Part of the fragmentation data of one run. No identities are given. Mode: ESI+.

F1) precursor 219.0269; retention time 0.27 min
#mass/charge,int
82.9463,7
85.0281,100
113.0806,5
129.1035,6
144.1058,7
158.9652,5
159.0114,11
159.0297,8
159.0647,21
160.0367,4
162.0509,30
177.0249,4
177.0605,7
189.1205,5
191.1084,5
192.9996,4
202.0784,4
203.0316,4
219.0259,10

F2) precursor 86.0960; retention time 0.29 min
#mass/charge,int
85.0276,6
86.0754,4
86.0969,100

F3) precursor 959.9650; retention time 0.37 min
#mass/charge,int
159.0261,10
176.0670,10
178.0263,14
203.0484,23
204.0521,9
219.0259,18
221.0129,10
226.0456,10
227.9311,11
236.0277,10
249.0870,11
256.8265,15
264.9328,11
265.0317,9
272.0546,10
280.9493,12
296.8890,11
297.9328,12
308.8723,10
378.0363,10
388.0637,12
451.9510,16
472.9468,15
479.5620,15
482.9536,10
489.8153,12
520.8856,10
607.9172,12
618.8744,11
681.7075,12
686.8695,11
741.6179,10
779.0061,10
796.0294,10
922.0082,57
959.9650,100

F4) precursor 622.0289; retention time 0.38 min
#mass/charge,int
131.9623,2
154.0821,2
176.0680,2
182.0470,2
185.9476,3
186.9656,2
203.0545,2
207.9190,2
222.8751,2
226.0402,2
226.9117,3
227.9243,2
229.9207,3
232.9185,2
243.9373,2
247.9325,3
254.9205,2
266.9321,2
267.9421,2
269.9387,2
271.9795,2
287.9469,2
291.9318,3
291.9818,2
311.9479,3
331.9534,8
349.9622,2
351.9540,2
352.9489,2
402.8945,2
457.9796,2
477.9818,3
540.0073,12
558.0141,4
559.0269,2
622.0300,100

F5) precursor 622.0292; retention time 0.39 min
#mass/charge,int
104.1080,1
164.9619,2
176.0673,4
203.0541,2
207.9233,1
213.9187,2
221.0445,2
226.0417,3
227.9243,3
234.9814,2
243.9352,2
245.9355,3
247.9310,6
248.9170,2
266.9286,2
267.9429,2
268.9331,2
269.9354,3
285.9508,2
289.9391,3
290.9266,4
331.9559,6
333.9462,2
336.9503,4
351.9592,3
373.9631,2
393.9706,2
443.0735,1
455.9626,3
455.9959,4
475.9901,4
477.9901,4
479.0002,2
540.0044,11
558.0044,2
622.0297,100

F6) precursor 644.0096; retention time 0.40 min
#mass/charge,int
113.9859,7
154.0844,12
156.9768,9
164.9193,7
176.0291,6
176.0669,18
185.9275,7
196.9826,6
203.0460,9
206.9853,6
219.0271,8
226.0500,10
234.9838,7
242.9108,7
248.0190,7
254.9263,8
293.9340,7
308.9446,7
329.1623,7
343.9138,8
366.1336,7
373.0418,8
382.9901,7
386.8951,7
387.0112,6
388.8338,8
400.0183,8
440.9635,8
444.7474,7
455.1759,9
462.0253,6
469.8596,7
488.0732,8
490.8759,8
514.7413,6
644.0136,100

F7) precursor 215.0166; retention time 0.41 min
#mass/charge,int
81.0684,5
85.9629,6
127.0331,7
136.8804,4
154.0839,16
156.1084,7
162.0240,7
172.9552,4
172.9890,7
173.0115,5
176.0573,7
191.0398,7
197.0068,7
201.0276,5
215.0181,100

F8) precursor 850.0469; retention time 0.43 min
#mass/charge,int
145.0465,6
175.9867,5
203.0567,11
204.0546,6
212.9194,5
227.9276,5
229.9181,6
243.9356,4
338.8090,5
370.9567,4
375.9582,5
434.9408,4
472.8660,4
538.0057,5
655.9807,4
675.9833,5
808.0001,100
809.0032,22
810.0250,4
850.0414,25

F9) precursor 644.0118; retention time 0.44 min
#mass/charge,int
145.9641,8
154.9757,5
164.9174,7
176.0664,20
213.0001,8
226.0385,6
234.9825,11
246.9724,9
262.0776,7
276.0386,6
280.9714,7
292.9705,5
295.1249,6
311.2022,10
318.9398,6
321.9712,7
327.9413,9
342.0056,7
344.9782,7
345.9953,8
351.0066,7
352.0639,11
362.9880,8
368.9458,7
385.9989,9
388.9295,7
393.8933,8
407.0198,8
408.9967,8
427.9585,6
459.4180,8
460.0421,6
477.9387,6
534.8907,5
610.8989,7
644.0082,100

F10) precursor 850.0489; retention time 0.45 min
#mass/charge,int
142.9379,7
159.0282,4
180.9682,4
204.0599,12
226.0434,9
226.9986,6
229.9015,4
234.9749,5
247.9326,5
266.9136,7
315.9555,4
339.9529,4
357.9478,5
359.9501,5
391.9381,5
394.9166,7
410.9899,4
431.9432,4
446.8972,4
448.9925,6
451.9578,7
543.9539,5
563.9754,6
568.9729,5
633.3345,4
655.8470,6
674.8305,4
675.9767,9
694.0806,4
695.9836,4
805.9761,4
807.9991,100
808.9980,20
810.0188,7
820.7352,5
850.0498,17

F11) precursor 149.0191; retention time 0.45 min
#mass/charge,int
85.0471,18
90.8998,7
102.0542,12
102.0896,11
104.0455,11
104.9941,12
120.0524,13
130.0472,12
130.9714,5
149.0188,100

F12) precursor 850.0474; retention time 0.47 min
#mass/charge,int
207.0437,4
228.8924,5
234.9884,4
236.0505,5
248.9147,4
301.8292,4
389.8979,6
456.9510,4
492.4748,4
523.9564,5
543.9438,5
675.9754,12
676.4836,4
807.9955,100
808.9301,8
809.0162,18
809.8672,5
850.0442,16

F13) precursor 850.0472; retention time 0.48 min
#mass/charge,int
133.9905,4
172.0937,4
175.9861,5
188.0690,4
210.9143,4
218.9666,4
236.9543,4
245.9341,7
246.9230,8
297.9219,5
380.9352,5
563.9583,7
581.9761,6
647.4456,5
776.3581,5
808.0027,100
809.0049,18
850.0463,30

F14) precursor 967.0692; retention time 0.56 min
#mass/charge,int
82.9452,6
114.0690,7
161.9476,6
173.0384,4
176.0677,10
188.0812,7
228.9093,6
229.9227,9
231.0923,7
245.9362,5
247.9316,5
266.9310,6
291.9348,5
342.9224,13
349.9448,5
349.9882,7
362.0303,7
383.9045,5
410.9550,10
418.0652,7
455.9332,7
538.6814,4
566.9542,10
602.0134,5
602.4607,7
717.8403,5
724.4534,6
769.9959,5
789.9888,17
807.3101,5
840.6306,9
850.9561,5
922.0155,100
923.0042,19
923.0528,15
923.9003,6

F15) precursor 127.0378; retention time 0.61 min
#mass/charge,int
84.9599,72
89.9391,14
102.9707,54
127.0375,100

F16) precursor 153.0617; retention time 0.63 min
#mass/charge,int
110.0682,9
117.9352,9
125.0970,12
129.0403,9
130.0354,11
132.9567,10
134.0639,9
137.1295,9
146.9977,13
148.0261,9
153.0653,100

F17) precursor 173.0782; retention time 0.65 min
#mass/charge,int
84.9601,35
106.9985,7
109.1013,6
112.9913,7
125.9844,10
128.9817,5
131.0012,10
131.9289,13
139.9881,5
143.9978,16
145.8098,3
146.9612,9
150.9833,5
169.0384,7
170.0156,7
173.0796,100

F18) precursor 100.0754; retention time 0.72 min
#mass/charge,int
82.0634,7
100.0759,100

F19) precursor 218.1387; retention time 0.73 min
#mass/charge,int
84.9583,9
85.0280,21
86.0297,8
100.0765,5
118.9449,16
129.0872,6
130.9647,8
134.9564,8
144.0034,11
145.0633,5
147.0223,12
152.1499,9
156.9582,9
156.9966,8
157.9992,8
159.0629,17
165.0418,4
169.0463,7
171.0558,10
171.1036,7
176.0017,9
176.9828,15
177.9536,5
178.9970,6
185.0723,8
187.0987,12
190.9620,8
196.8223,6
199.1114,11
201.0151,13
218.1412,100

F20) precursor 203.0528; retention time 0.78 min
#mass/charge,int
84.9604,32
97.9694,21
111.0724,9
112.9533,9
115.9828,15
118.9421,65
130.9691,8
132.9458,10
132.9675,6
136.9538,34
140.9949,6
141.9596,47
142.9799,15
145.0153,9
145.0626,37
147.9629,8
148.9667,6
154.9683,12
155.0635,9
156.1111,8
159.9683,91
160.9756,11
161.0181,17
163.0264,19
165.0389,7
172.0010,6
174.1119,6
175.0376,7
177.9787,24
179.0008,11
181.0365,17
184.9675,12
190.9865,9
191.9763,5
194.9662,7
203.0530,100

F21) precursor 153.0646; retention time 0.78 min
#mass/charge,int
78.9949,2
93.0108,8
93.0343,8
108.9611,5
110.0106,5
111.0445,6
125.0609,27
126.1010,7
129.0253,6
134.9876,10
153.0654,100

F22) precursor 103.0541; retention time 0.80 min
#mass/charge,int
84.9612,12
103.0539,100

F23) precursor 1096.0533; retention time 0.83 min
#mass/charge,int
133.0840,6
159.8480,5
160.0750,53
173.0800,11
175.0484,22
176.0524,7
177.1042,17
179.0799,6
210.0514,5
241.0764,5
257.8823,5
306.0797,5
445.0038,7
447.9041,5
476.9886,4
493.8205,5
549.8468,4
673.8566,5
677.9751,4
704.8448,5
721.8495,5
741.2971,6
772.7686,5
793.3717,4
824.1196,5
922.0153,5
943.9872,100
945.0022,24
945.9967,5
1048.9178,4

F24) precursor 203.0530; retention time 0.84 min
#mass/charge,int
84.9596,43
90.9495,9
97.9681,42
98.9608,14
102.9694,7
105.0339,16
113.9656,42
115.0539,12
118.9426,64
120.9418,15
125.9612,12
125.9823,7
130.9731,6
134.9658,19
136.9535,37
140.0669,13
141.9574,35
142.9649,10
143.0005,11
145.0655,28
159.0098,13
159.9728,100
160.9763,20
162.0039,23
162.9988,5
163.0336,14
163.0545,12
176.9839,15
179.0003,42
179.9713,11
180.0119,5
181.0405,21
185.0113,8
188.0690,11
203.0561,66

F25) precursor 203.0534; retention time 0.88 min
#mass/charge,int
84.9590,32
97.9633,4
99.9488,9
102.9487,7
106.9397,6
116.9762,7
118.9436,35
126.0900,12
128.9454,6
133.9699,7
136.9556,23
137.9556,5
141.9589,100
142.9631,9
144.0001,20
145.0189,16
145.0624,11
150.9856,8
154.9663,6
155.9995,4
156.0674,7
158.1205,10
159.9699,50
160.9802,6
161.0149,18
162.0071,7
163.0242,5
163.1171,9
177.9787,8
178.9726,4
179.0262,8
180.9770,7
181.0373,12
183.9632,7
185.1059,6
197.0110,7

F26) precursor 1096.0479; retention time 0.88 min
#mass/charge,int
136.0743,6
159.0213,7
160.0763,40
161.0753,6
162.9644,7
177.1037,25
182.0711,6
241.7395,5
355.4406,6
547.9357,5
549.8663,4
590.7822,4
612.6495,6
658.2006,6
692.6477,7
770.0003,6
789.9800,9
875.9077,5
880.2554,5
922.0021,8
943.7503,7
943.9880,100
944.9930,12
945.9888,6
1047.9188,5

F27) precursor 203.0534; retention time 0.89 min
#mass/charge,int
84.9600,31
88.9347,9
92.9497,19
97.9716,15
98.9697,16
102.9463,14
112.9563,9
113.9637,30
118.9412,77
120.8899,7
136.9528,8
141.9588,100
142.9761,21
143.9585,13
145.0208,23
145.0598,15
155.9666,10
159.9425,16
159.9720,75
160.9905,36
161.0183,19
163.0283,26
171.9684,13
176.9790,13
177.0242,19
178.9843,19
180.9845,15
181.0379,49
184.8897,11
197.0137,14

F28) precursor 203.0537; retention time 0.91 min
#mass/charge,int
86.0946,10
97.9677,18
98.9666,11
100.9341,15
102.9713,31
113.9654,10
114.9554,10
118.9442,48
119.9455,10
124.9988,9
129.9927,11
130.0483,12
131.9763,14
132.9673,10
136.9521,62
141.9578,65
142.9766,21
144.1001,15
144.8942,8
145.0652,25
155.0579,15
159.9684,100
160.9591,12
160.9754,9
161.0141,12
162.0072,10
162.9892,13
163.9418,11
178.9731,9
178.9993,14
179.0212,10
179.9866,11
181.0381,17
183.0158,9
195.0369,9
197.0109,14

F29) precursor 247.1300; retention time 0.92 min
#mass/charge,int
84.9591,100
118.0851,75
119.0908,40
131.9572,21
138.0923,28
141.9582,18
142.0738,17
143.0099,9
145.0181,61
149.0470,34
159.9709,26
162.0068,21
162.9367,18
168.9628,19
174.9918,16
184.0981,68
185.9858,18
188.0694,22
191.0223,30
202.1287,24
215.9216,11
222.0603,22
222.9843,12
231.9311,31

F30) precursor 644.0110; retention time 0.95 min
#mass/charge,int
80.9436,9
197.9246,8
275.9622,6
292.0687,9
360.9509,11
370.9838,9
381.8067,8
425.0815,8
441.0645,6
472.8382,4
553.0860,6
555.1113,6
602.9277,10
605.0092,6
644.0129,100

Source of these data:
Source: Homo sapiens
Mass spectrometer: maXis 4G
Preparation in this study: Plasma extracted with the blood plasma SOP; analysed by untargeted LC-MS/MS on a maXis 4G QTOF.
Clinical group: liver cirrhosis
Material: blood plasma
Dataset: Nobel twin study blood plasma
MassIVE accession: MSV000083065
